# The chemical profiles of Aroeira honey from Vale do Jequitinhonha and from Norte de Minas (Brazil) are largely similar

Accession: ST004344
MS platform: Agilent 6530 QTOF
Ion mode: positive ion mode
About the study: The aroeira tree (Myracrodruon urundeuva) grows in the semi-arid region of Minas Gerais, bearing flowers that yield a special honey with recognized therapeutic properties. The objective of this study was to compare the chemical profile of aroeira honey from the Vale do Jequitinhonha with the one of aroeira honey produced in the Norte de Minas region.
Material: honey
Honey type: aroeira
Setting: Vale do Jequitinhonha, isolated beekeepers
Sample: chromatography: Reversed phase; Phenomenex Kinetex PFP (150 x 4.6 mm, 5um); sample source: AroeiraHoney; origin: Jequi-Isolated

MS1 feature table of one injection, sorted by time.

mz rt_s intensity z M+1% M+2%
245.098 514 1.6e3 - - -
114.065 514 1.1e3 - - -
363.155 514 1.2e3 - - -
348.127 514 1.2e3 - - -
145.121 515 1.4e3 - - -
141.958 515 1.3e3 - - -
341.022 515 1.2e3 - - -
387.154 515 1.2e3 - - -
347.084 515 1.1e3 - - -
201.123 515 1.1e3 - - -
249.061 515 4.1e3 - - -
161.106 515 3.3e3 - - -
367.165 515 2.8e3 - - -
275.050 515 2.3e3 - - -
311.105 515 1.7e3 - - -
135.040 515 1.2e3 - - -
111.090 515 1.1e3 - - -
243.044 516 4.1e3 1 17 -
227.080 516 2.9e3 - - -
103.054 516 1.3e3 - - -
157.004 516 1.2e3 - - -
160.076 516 3.4e3 - - -
375.156 516 2.5e3 - - -
121.085 516 1.6e3 - - -
241.089 516 1.2e3 - - -
265.027 516 1.2e3 - - -
465.186 517 3.3e3 1 28 -
445.796 517 2.2e3 - - -
297.032 517 1.4e3 - - -
425.141 517 1.2e3 - - -
175.919 517 1.1e3 - - -
126.968 517 1.3e3 - - -
365.130 517 1.3e3 - - -
150.113 517 1.2e3 - - -
261.131 518 1.8e3 - - -
315.153 518 1.4e3 - - -
116.931 518 1.4e3 - - -
136.112 518 1.3e3 - - -
360.106 518 1.5e3 1 32 -
353.121 519 4.2e3 1 19 -
334.110 519 1.7e3 - - -
280.144 519 1.2e3 - - -
335.166 519 1.2e3 - - -
359.125 519 1.3e3 - - -
104.107 519 1.1e3 - - -
324.136 520 4.9e3 1 21 -
287.105 520 2.6e3 - - -
122.055 520 1.1e3 - - -
245.078 520 1.1e3 - - -
393.299 520 1.1e3 - - -
441.802 520 1.1e3 - - -
347.124 520 4.4e3 - - -
389.177 520 4.2e3 - - -
431.180 520 2.6e3 1 30 -
319.128 520 2.4e3 - - -
405.163 520 1.8e3 - - -
161.060 520 1.7e3 - - -
293.145 521 1.4e3 - - -
363.112 521 1.1e3 - - -
256.108 521 2.0e3 - - -
108.081 521 2.0e3 - - -
245.101 521 1.4e3 - - -
149.058 522 2.3e3 - - -
100.956 522 2.3e3 - - -
170.997 522 1.1e3 - - -
275.146 523 4.8e3 1 16 -
295.128 523 1.6e3 - - -
158.060 524 2.8e3 - - -
365.171 524 1.7e3 - - -
241.098 524 1.6e3 - - -
267.060 524 1.1e3 - - -
197.071 524 1.1e3 - - -
211.087 524 4.3e3 1 21 -
271.109 524 4.1e3 - - -
260.069 524 1.5e3 - - -
457.178 524 1.2e3 - - -
138.964 524 1.2e3 - - -
182.086 524 1.2e3 - - -
198.079 525 1.4e3 - - -
263.139 526 3.0e3 - - -
309.068 526 1.2e3 - - -
246.149 526 2.7e3 - - -
141.002 527 1.2e3 - - -
265.024 527 1.1e3 - - -
229.069 527 1.1e3 - - -
155.154 527 2.9e3 - - -
376.101 527 2.4e3 - - -
266.129 527 1.7e3 - - -
252.123 527 1.2e3 - - -
355.073 527 1.1e3 - - -
449.190 527 1.1e3 - - -
105.034 528 1.4e3 - - -
108.079 528 1.3e3 - - -
465.187 528 2.0e3 1 36 -
373.139 528 1.2e3 - - -
134.097 528 1.2e3 - - -
356.154 528 1.1e3 - - -
114.091 529 2.4e3 - - -
169.077 529 1.6e3 - - -
123.117 529 1.2e3 - - -
429.172 529 1.2e3 - - -
345.043 529 1.7e3 - - -
376.196 529 1.4e3 - - -
309.124 529 1.3e3 - - -
225.110 530 2.0e3 - - -
428.193 530 1.6e3 - - -
219.112 530 1.5e3 - - -
244.943 530 1.7e3 - - -
207.031 530 1.7e3 - - -
147.983 530 1.5e3 - - -
441.798 530 1.4e3 - - -
399.127 530 1.3e3 - - -
341.065 530 1.1e3 - - -
413.267 531 4.6e3 1 27 -
365.105 531 1.8e3 - - -
407.137 531 1.6e3 - - -
226.957 531 1.2e3 - - -
290.159 531 1.1e3 - - -
329.113 531 1.1e3 - - -
121.061 531 4.7e3 1 15 -
208.989 531 4.6e3 - - -
300.978 531 4.6e3 - - -
236.984 531 4.0e3 - - -
425.052 531 3.3e3 1 23 -
205.030 531 3.3e3 - - -
401.033 531 2.9e3 - - -
238.979 531 2.6e3 - - -
357.113 531 2.2e3 - - -
243.115 531 2.0e3 - - -
148.039 531 1.9e3 - - -
192.990 531 1.2e3 - - -
311.140 531 1.2e3 - - -
102.507 531 1.2e3 - - -
431.183 531 1.1e3 - - -
379.281 531 1.1e3 - - -
373.182 532 4.7e3 - - -
135.044 532 4.4e3 - - -
118.980 532 3.7e3 - - -
403.069 532 3.7e3 1 29 -
607.110 532 3.5e3 1 35 -
156.033 532 3.1e3 - - -
209.115 532 2.9e3 - - -
264.980 532 2.9e3 - - -
369.081 532 2.7e3 1 39 -
538.139 532 2.6e3 - - -
329.170 532 2.3e3 - - -
629.091 532 2.3e3 - - -
223.002 532 2.1e3 - - -
431.068 532 2.0e3 - - -
401.073 532 2.0e3 - - -
105.040 532 1.9e3 - - -
321.096 532 1.9e3 - - -
569.149 532 1.9e3 1 44 -
501.047 532 1.6e3 - - -
681.222 532 1.5e3 - - -
107.049 532 1.4e3 - - -
359.130 532 1.4e3 - - -
256.949 532 1.1e3 - - -
805.132 532 1.1e3 - - -
389.167 532 1.1e3 - - -
176.985 532 1.1e3 - - -
159.042 532 3.4e3 - - -
315.156 532 2.5e3 - - -
253.028 532 2.3e3 - - -
225.033 532 2.0e3 - - -
234.031 532 1.8e3 - - -
360.106 532 1.8e3 - - -
393.298 532 1.7e3 - - -
623.073 532 1.7e3 - - -
583.134 532 1.7e3 - - -
193.018 532 1.6e3 - - -
449.080 532 1.6e3 - - -
240.976 532 1.5e3 - - -
241.097 532 1.5e3 - - -
162.040 532 1.5e3 - - -
455.154 532 1.4e3 - - -
589.196 532 1.4e3 - - -
263.027 532 1.4e3 - - -
160.085 532 1.4e3 - - -
108.057 532 1.3e3 - - -
356.082 532 1.3e3 - - -
255.116 532 1.2e3 - - -
175.006 532 1.2e3 - - -
160.990 532 1.2e3 - - -
303.012 532 1.2e3 - - -
148.990 532 1.2e3 - - -
827.115 532 1.1e3 - - -
943.988 532 1.1e3 - - -
254.952 533 2.4e3 - - -
143.046 533 1.3e3 - - -
210.961 533 1.1e3 - - -
119.049 533 1.6e3 - - -
347.083 533 1.2e3 - - -
401.078 533 1.2e3 - - -
189.039 533 1.1e3 - - -
117.061 534 3.9e3 - - -
143.072 534 3.2e3 - - -
175.123 534 3.1e3 - - -
115.054 534 3.0e3 - - -
267.121 534 1.9e3 - - -
239.119 534 1.8e3 - - -
195.092 534 2.7e3 - - -
170.071 534 1.4e3 - - -
131.071 535 1.5e3 - - -
281.103 535 1.2e3 - - -
267.118 536 2.6e3 - - -
513.159 536 1.3e3 - - -
343.132 536 1.3e3 - - -
345.150 536 1.3e3 - - -
116.071 536 1.2e3 - - -
120.081 537 3.4e3 - - -
365.165 537 1.8e3 - - -
151.075 537 1.3e3 - - -
257.089 537 1.2e3 - - -
327.202 537 4.1e3 1 19 -
217.106 537 1.4e3 - - -
122.970 537 1.1e3 - - -
105.038 537 1.1e3 - - -
133.063 538 1.2e3 - - -
117.058 538 3.4e3 - - -
128.049 538 2.3e3 - - -
450.244 538 1.5e3 - - -
118.065 539 4.2e3 - - -
305.158 539 1.5e3 - - -
141.959 539 1.3e3 - - -
153.128 540 4.1e3 - - -
104.049 540 1.8e3 - - -
218.118 540 1.5e3 - - -
264.122 540 1.3e3 - - -
123.115 540 1.3e3 - - -
135.117 540 4.7e3 1 18 -
451.214 540 2.3e3 - - -
287.109 540 2.2e3 - - -
209.085 540 1.8e3 - - -
435.236 540 1.5e3 - - -
255.092 540 1.4e3 - - -
265.068 540 1.3e3 - - -
247.096 540 1.2e3 - - -
325.074 541 1.7e3 - - -
263.072 541 1.5e3 - - -
179.107 541 1.3e3 - - -
111.010 541 1.1e3 - - -
261.113 541 3.9e3 - - -
121.029 541 2.6e3 - - -
221.116 541 2.4e3 - - -
303.104 541 2.1e3 - - -
257.126 541 2.0e3 - - -
158.060 541 1.3e3 - - -
271.085 541 1.2e3 - - -
137.094 541 1.1e3 - - -
209.115 542 4.5e3 1 15 -
245.137 542 2.6e3 - - -
161.095 542 1.8e3 - - -
331.130 542 1.1e3 - - -
144.101 542 1.1e3 - - -
285.160 543 3.0e3 - - -
265.023 543 1.3e3 - - -
363.162 543 3.7e3 1 24 -
234.148 543 1.1e3 - - -
199.087 543 1.1e3 - - -
263.138 544 2.6e3 - - -
375.156 544 1.6e3 - - -
201.124 544 1.1e3 - - -
261.129 544 1.8e3 - - -
127.073 544 1.2e3 - - -
319.130 544 1.1e3 - - -
231.076 545 1.2e3 - - -
275.147 545 3.1e3 - - -
195.092 545 2.5e3 - - -
305.147 545 2.5e3 - - -
343.091 545 1.3e3 - - -
267.061 545 1.1e3 - - -
276.157 546 2.5e3 - - -
284.107 546 1.9e3 - - -
256.058 546 1.8e3 - - -
173.108 546 1.6e3 - - -
216.123 546 1.1e3 - - -
359.131 546 2.9e3 - - -
267.119 546 2.7e3 - - -
107.073 547 4.1e3 - - -
167.107 547 2.3e3 - - -
366.116 547 2.9e3 - - -
344.134 547 2.6e3 - - -
347.087 547 1.3e3 - - -
315.153 547 1.2e3 - - -
193.930 547 1.1e3 - - -
305.152 548 1.5e3 - - -
343.137 548 1.2e3 - - -
105.034 548 1.2e3 - - -
279.160 548 1.1e3 - - -
455.153 548 4.5e3 1 21 -
297.240 548 2.0e3 - - -
215.124 548 1.7e3 - - -
377.142 548 1.5e3 - - -
357.112 548 1.3e3 - - -
365.154 549 2.5e3 - - -
347.123 549 2.4e3 - - -
313.122 549 1.9e3 - - -
132.044 549 1.1e3 - - -
121.028 549 4.4e3 - - -
345.141 549 2.3e3 - - -
331.168 549 1.4e3 - - -
287.104 549 1.3e3 - - -
381.139 550 3.6e3 - - -
223.095 550 2.0e3 - - -
107.049 550 1.3e3 - - -
176.986 550 3.0e3 - - -
449.195 550 2.1e3 - - -
111.010 550 1.7e3 - - -
154.130 550 1.4e3 - - -
133.102 550 1.2e3 - - -
349.149 550 1.2e3 - - -
509.173 551 2.2e3 - - -
199.117 551 2.0e3 - - -
221.102 551 1.9e3 - - -
321.093 551 1.8e3 - - -
553.267 551 1.8e3 - - -
379.151 551 1.6e3 - - -
223.064 551 1.4e3 - - -
186.151 551 1.2e3 - - -
241.106 551 1.2e3 - - -
291.082 551 1.1e3 - - -
321.031 551 4.7e3 - - -
239.113 551 3.9e3 1 26 -
455.211 551 3.1e3 - - -
279.045 551 3.0e3 - - -
323.029 551 3.0e3 - - -
541.224 551 2.7e3 1 44 45
243.023 551 2.5e3 - - -
415.238 551 2.4e3 - - -
227.097 551 2.3e3 - - -
111.081 551 2.0e3 - - -
289.076 551 1.9e3 - - -
244.942 551 1.7e3 - - -
393.123 551 1.6e3 - - -
431.206 551 1.4e3 - - -
439.234 551 1.4e3 - - -
561.113 551 1.3e3 - - -
237.080 551 1.3e3 - - -
597.295 551 1.3e3 - - -
119.086 551 1.3e3 - - -
443.140 551 1.3e3 - - -
563.111 551 1.2e3 - - -
409.150 551 1.2e3 - - -
533.263 551 1.2e3 - - -
323.106 551 1.1e3 - - -
373.183 552 4.8e3 1 20 -
181.106 552 3.5e3 2 33 -
271.066 552 3.3e3 - - -
387.169 552 3.3e3 - - -
478.233 552 3.1e3 1 32 -
261.036 552 3.0e3 - - -
191.074 552 2.9e3 - - -
208.122 552 2.6e3 - - -
143.002 552 2.6e3 - - -
172.102 552 2.2e3 - - -
253.051 552 2.0e3 - - -
527.228 552 1.7e3 - - -
289.127 552 1.6e3 - - -
225.060 552 1.6e3 - - -
281.042 552 1.5e3 - - -
551.253 552 1.5e3 - - -
128.952 552 1.4e3 - - -
248.094 552 1.4e3 - - -
120.084 552 1.3e3 - - -
310.131 552 1.2e3 - - -
339.089 552 1.1e3 - - -
277.092 552 1.1e3 - - -
247.095 552 4.2e3 - - -
255.090 552 3.6e3 - - -
109.101 552 3.1e3 - - -
105.070 552 2.8e3 - - -
249.092 552 2.3e3 - - -
383.298 552 1.9e3 1 29 -
314.131 552 1.2e3 - - -
414.269 552 1.1e3 - - -
289.122 553 1.8e3 - - -
267.068 553 1.4e3 - - -
360.107 553 1.2e3 - - -
427.184 553 1.2e3 - - -
465.184 553 1.1e3 - - -
318.110 553 2.3e3 - - -
347.083 553 1.5e3 - - -
234.148 553 1.3e3 - - -
200.107 554 1.5e3 - - -
353.114 554 1.3e3 - - -
164.034 554 1.3e3 - - -
362.195 554 1.7e3 - - -
276.160 555 2.2e3 - - -
362.199 555 2.0e3 - - -
331.130 555 1.7e3 1 34 -
233.132 555 1.2e3 - - -
139.113 555 1.1e3 - - -
228.100 555 1.7e3 - - -
167.106 555 1.6e3 - - -
121.101 555 1.4e3 - - -
359.159 555 1.3e3 - - -
483.152 555 1.2e3 - - -
207.091 555 1.1e3 - - -
441.801 556 1.5e3 - - -
